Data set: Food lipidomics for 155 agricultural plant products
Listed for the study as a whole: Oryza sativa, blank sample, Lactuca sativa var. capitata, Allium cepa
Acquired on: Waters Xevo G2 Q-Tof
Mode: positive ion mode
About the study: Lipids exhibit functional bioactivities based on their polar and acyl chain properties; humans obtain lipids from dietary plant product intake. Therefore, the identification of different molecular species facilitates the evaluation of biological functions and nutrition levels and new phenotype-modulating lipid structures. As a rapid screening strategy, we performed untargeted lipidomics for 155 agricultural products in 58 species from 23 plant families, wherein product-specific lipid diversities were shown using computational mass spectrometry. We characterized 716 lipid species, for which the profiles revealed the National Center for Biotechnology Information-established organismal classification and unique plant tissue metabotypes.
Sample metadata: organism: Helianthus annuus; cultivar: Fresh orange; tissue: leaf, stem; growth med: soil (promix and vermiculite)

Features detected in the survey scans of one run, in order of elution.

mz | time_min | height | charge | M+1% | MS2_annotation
1541.073 | 3.81 | 4.8e3 | - | - |
812.561 | 3.81 | 3.6e3 | - | - |
1478.032 | 3.81 | 3.6e3 | - | - |
835.596 | 3.81 | 1.8e3 | - | - |
932.627 | 3.85 | 4.0e5 | 1 | 55 |
935.636 | 3.85 | 1.6e4 | - | - |
728.520 | 3.85 | 1.4e4 | 1 | 42 |
702.505 | 3.85 | 9.0e3 | - | - |
730.535 | 3.85 | 6.9e3 | - | - |
1493.042 | 3.85 | 3.6e3 | - | - |
1502.036 | 3.85 | 3.4e3 | 1 | 110 |
599.503 | 3.85 | 3.1e3 | 1 | 39 |
958.643 | 3.88 | 3.9e4 | 1 | 59 |
769.558 | 3.88 | 1.9e4 | 1 | 24 |
429.371 | 3.88 | 1.6e4 | - | - |
550.488 | 3.88 | 1.0e4 | - | - |
718.570 | 3.88 | 9.1e3 | - | - |
806.566 | 3.88 | 5.6e3 | - | - |
768.552 | 3.92 | 6.1e3 | - | - |
1479.053 | 3.92 | 5.9e3 | 1 | 88 |
760.523 | 3.92 | 1.7e3 | - | - |
756.549 | 3.96 | 8.2e5 | 1 | 44 | PC 34:3, C42H78NO8P [M+H]+
551.500 | 3.96 | 1.9e4 | - | - |
1538.106 | 3.96 | 1.7e4 | 1 | 89 |
723.512 | 3.96 | 7.7e3 | - | - |
777.546 | 3.96 | 4.6e3 | - | - |
1494.046 | 3.96 | 2.1e3 | - | - |
782.564 | 3.99 | 8.1e5 | 1 | 47 |
794.572 | 3.99 | 3.1e5 | 1 | 51 |
714.502 | 3.99 | 1.1e5 | - | - | PE 34:3, C39H72NO8P [M+H]+
615.495 | 3.99 | 4.2e4 | - | - |
1496.060 | 3.99 | 1.5e4 | 1 | 82 |
744.551 | 3.99 | 1.5e4 | 1 | 55 |
1564.119 | 3.99 | 9.9e3 | 1 | 93 |
1559.101 | 3.99 | 7.2e3 | 1 | 15 |
1454.025 | 3.99 | 4.4e3 | 1 | 113 |
1429.003 | 3.99 | 3.0e3 | - | - |
783.471 | 3.99 | 2.3e3 | - | - |
740.518 | 4.03 | 1.3e5 | 1 | 48 | PE 36:4, C41H74NO8P [M+H]+
704.519 | 4.03 | 2.2e4 | - | - |
766.555 | 4.03 | 1.7e4 | 1 | 44 |
577.515 | 4.03 | 1.7e4 | 1 | 40 |
749.529 | 4.03 | 1.0e4 | - | - |
1469.045 | 4.03 | 1.0e4 | 1 | 139 |
1481.047 | 4.03 | 4.8e3 | 1 | 47 |
687.490 | 4.03 | 4.5e3 | - | - |
840.613 | 4.03 | 3.9e3 | 1 | 55 |
750.522 | 4.03 | 2.9e3 | - | - |
796.554 | 4.03 | 2.4e3 | - | - |
1427.007 | 4.03 | 1.7e3 | - | - |
1525.082 | 4.03 | 1.5e3 | - | - |
730.531 | 4.06 | 2.7e3 | - | - |
779.537 | 4.06 | 2.4e3 | - | - |
322.269 | 4.10 | 2.0e3 | - | - |
690.504 | 4.10 | 1.8e3 | - | - |
771.581 | 4.14 | 4.6e4 | 1 | 27 |
1540.144 | 4.14 | 7.6e3 | 1 | 85 |
1514.138 | 4.14 | 5.1e3 | 1 | 81 |
1528.106 | 4.14 | 1.5e3 | - | - |
758.571 | 4.17 | 1.5e6 | - | - | PC 34:2, C42H80NO8P [M+H]+
760.578 | 4.17 | 1.7e5 | - | - |
1474.099 | 4.17 | 4.7e4 | 1 | 85 |
758.879 | 4.17 | 8.3e3 | - | - |
592.504 | 4.17 | 5.8e3 | - | - |
749.537 | 4.17 | 2.9e3 | - | - |
758.931 | 4.17 | 2.7e3 | - | - |
758.791 | 4.17 | 2.2e3 | - | - |
1472.077 | 4.17 | 2.2e3 | 1 | 51 |
758.329 | 4.17 | 2.0e3 | - | - |
716.524 | 4.21 | 3.2e5 | 1 | 45 | PE 34:2, C39H74NO8P [M+H]+
796.596 | 4.21 | 1.3e5 | 1 | 54 |
960.667 | 4.21 | 4.9e4 | 1 | 56 |
1432.049 | 4.21 | 2.7e4 | - | - |
617.516 | 4.21 | 1.7e4 | 1 | 42 |
577.518 | 4.21 | 6.8e3 | - | - |
816.621 | 4.21 | 5.2e3 | 1 | 54 |
767.567 | 4.21 | 1.8e3 | - | - |
951.590 | 4.24 | 1.1e4 | - | - |
1542.158 | 4.24 | 9.6e3 | 1 | 91 |
1500.116 | 4.24 | 6.4e3 | 1 | 82 |
953.599 | 4.24 | 2.3e3 | - | - |
784.586 | 4.28 | 2.9e5 | 1 | 49 |
742.540 | 4.28 | 2.7e4 | 1 | 47 | PE 36:3, C41H76NO8P [M+H]+
746.573 | 4.28 | 3.6e3 | 1 | 52 |
1568.170 | 4.28 | 2.4e3 | - | - |
936.669 | 4.31 | 1.1e4 | - | - |
579.535 | 4.31 | 7.9e3 | - | - |
842.639 | 4.31 | 2.9e3 | 1 | 43 |
690.507 | 4.31 | 1.5e3 | - | - |
751.536 | 4.31 | 1.5e3 | - | - |
430.380 | 4.35 | 5.0e4 | - | - |
429.373 | 4.35 | 2.4e4 | - | - |
551.424 | 4.35 | 2.2e3 | - | - |
772.591 | 4.39 | 6.5e4 | 1 | 48 | C43H82NO8P [M+H]+
810.603 | 4.39 | 2.3e4 | 1 | 53 | PC 38:4, C46H84NO8P [M+H]+
730.540 | 4.39 | 4.6e3 | - | - |
925.538 | 4.39 | 3.0e3 | - | - |
734.572 | 4.39 | 2.7e3 | - | - |
575.497 | 4.39 | 1.7e3 | - | - |
962.680 | 4.42 | 1.2e4 | - | - |
887.495 | 4.42 | 4.6e3 | - | - |
814.617 | 4.42 | 2.6e3 | - | - |
812.583 | 4.42 | 1.5e3 | - | - |
798.609 | 4.45 | 3.9e4 | 1 | 46 |
718.538 | 4.45 | 4.6e3 | 1 | 43 |
839.632 | 4.45 | 2.2e3 | - | - |
907.523 | 4.49 | 3.7e5 | 1 | 71 |
906.517 | 4.49 | 8.4e3 | - | - |
905.524 | 4.49 | 2.1e3 | - | - |
568.427 | 4.49 | 2.0e3 | - | - |
921.504 | 4.49 | 1.9e3 | 1 | 85 |
760.585 | 4.52 | 1.2e5 | 1 | 46 | PC 34:1, C42H82NO8P [M+H]+
632.525 | 4.55 | 9.1e4 | 1 | 42 | DG 36:5, C39H66O5 [M+NH4]+
615.499 | 4.55 | 8.9e3 | - | - |
896.674 | 4.55 | 4.1e3 | 1 | 64 |
802.635 | 4.59 | 1.5e3 | - | - |
744.554 | 4.61 | 1.4e4 | 1 | 51 |
824.624 | 4.61 | 2.7e3 | 1 | 34 |
786.601 | 4.63 | 1.5e5 | 1 | 51 | PC 36:2, C44H84NO8P [M+H]+
445.366 | 4.63 | 2.3e3 | - | - |
874.637 | 4.63 | 1.5e3 | - | - |
890.516 | 4.65 | 3.9e3 | - | - |
844.656 | 4.65 | 1.6e3 | 1 | 49 |
814.635 | 4.65 | 1.5e3 | - | - |
812.617 | 4.67 | 1.4e4 | 1 | 50 | PC 38:3, C46H86NO8P [M+H]+
537.537 | 4.67 | 7.4e3 | - | - |
774.609 | 4.67 | 5.8e3 | 1 | 47 |
770.575 | 4.67 | 4.0e3 | 1 | 32 |
569.434 | 4.69 | 3.8e3 | - | - |
907.523 | 4.71 | 1.0e5 | 1 | 75 |
906.524 | 4.71 | 2.0e3 | - | - |
568.440 | 4.71 | 1.5e3 | - | - |
568.426 | 4.74 | 2.9e3 | - | - |
608.525 | 4.77 | 1.3e5 | 1 | 42 |
591.498 | 4.77 | 1.8e4 | 1 | 42 |
800.625 | 4.77 | 5.1e3 | 1 | 49 |
335.258 | 4.77 | 5.0e3 | - | - |
573.491 | 4.77 | 4.6e3 | - | - |
650.568 | 4.77 | 4.4e3 | - | - |
613.479 | 4.77 | 4.0e3 | - | - |
816.655 | 4.80 | 4.9e4 | 1 | 49 | C46H89NO10 [M+H]+
429.371 | 4.80 | 6.4e3 | 1 | 41 |
634.541 | 4.84 | 8.8e4 | - | - |
636.546 | 4.84 | 9.6e3 | 1 | 23 |
617.515 | 4.84 | 7.9e3 | - | - |
675.567 | 4.84 | 2.4e3 | - | - |
838.639 | 4.84 | 1.7e3 | - | - |
451.357 | 4.91 | 4.3e3 | - | - |
599.501 | 4.91 | 3.0e3 | - | - |
903.559 | 4.91 | 2.2e3 | 1 | 37 |
950.586 | 4.91 | 1.5e3 | 1 | 38 |
891.527 | 4.93 | 4.0e4 | 1 | 73 |
800.656 | 4.93 | 5.4e3 | 1 | 52 |
890.521 | 4.94 | 7.3e3 | - | - |
869.558 | 4.94 | 2.6e3 | - | - |
788.616 | 4.97 | 1.2e4 | 1 | 51 | PC 36:1, C44H86NO8P [M+H]+
772.580 | 5.00 | 1.8e3 | - | - |
622.546 | 5.00 | 1.6e3 | 1 | 45 |
830.671 | 5.02 | 1.7e4 | 1 | 55 |
781.557 | 5.02 | 1.6e3 | - | - |
668.621 | 5.02 | 1.5e3 | - | - |
610.540 | 5.04 | 2.1e5 | 1 | 41 | C37H72NO5+
663.453 | 5.04 | 2.8e4 | 1 | 48 | Tris(2,4-di-tert-butylphenyl)phosphate, C42H63O4P [M+H]+
313.274 | 5.04 | 2.1e4 | 1 | 19 |
337.273 | 5.04 | 1.4e4 | - | - |
593.515 | 5.04 | 8.3e3 | 1 | 54 |
440.446 | 5.04 | 6.5e3 | - | - |
909.537 | 5.04 | 6.0e3 | 1 | 70 |
652.582 | 5.04 | 5.6e3 | - | - |
721.506 | 5.04 | 5.4e3 | 1 | 43 |
772.587 | 5.04 | 4.3e3 | - | - |
681.485 | 5.04 | 4.2e3 | - | - |
423.419 | 5.04 | 2.7e3 | - | - |
551.423 | 5.04 | 2.0e3 | - | - |
1209.007 | 5.04 | 1.9e3 | - | - |
624.556 | 5.04 | 1.6e3 | - | - |
575.504 | 5.08 | 1.5e4 | 1 | 42 |
615.495 | 5.08 | 8.4e3 | - | - |
925.540 | 5.11 | 1.8e3 | - | - |
636.555 | 5.13 | 3.7e4 | 1 | 46 | DG 36:3, C39H70O5 [M+NH4]+
814.633 | 5.13 | 1.0e4 | 1 | 45 | PC 38:2, C46H88NO8P [M+H]+
565.566 | 5.13 | 8.0e3 | - | - |
885.552 | 5.16 | 2.2e4 | 1 | 62 |
654.602 | 5.16 | 1.2e4 | 1 | 41 |
951.589 | 5.19 | 1.6e3 | - | - |
1341.818 | 5.20 | 1.7e3 | 1 | 17 |
893.542 | 5.22 | 6.7e5 | 1 | 70 |
1341.315 | 5.22 | 2.1e3 | - | - |
894.440 | 5.23 | 1.0e4 | - | - |
892.535 | 5.25 | 9.5e4 | - | - |
570.444 | 5.25 | 6.6e3 | 1 | 47 |
898.554 | 5.25 | 5.3e3 | - | - |
893.393 | 5.25 | 3.5e3 | - | - |
893.706 | 5.25 | 2.6e3 | - | - |
844.686 | 5.27 | 4.5e4 | 1 | 53 | C48H93NO10 [M+H]+
907.522 | 5.27 | 5.5e3 | 1 | 71 |
937.533 | 5.27 | 5.1e3 | 1 | 64 |
682.633 | 5.27 | 4.3e3 | 1 | 39 |
798.602 | 5.27 | 2.1e3 | - | - |
624.557 | 5.30 | 2.1e3 | - | - |
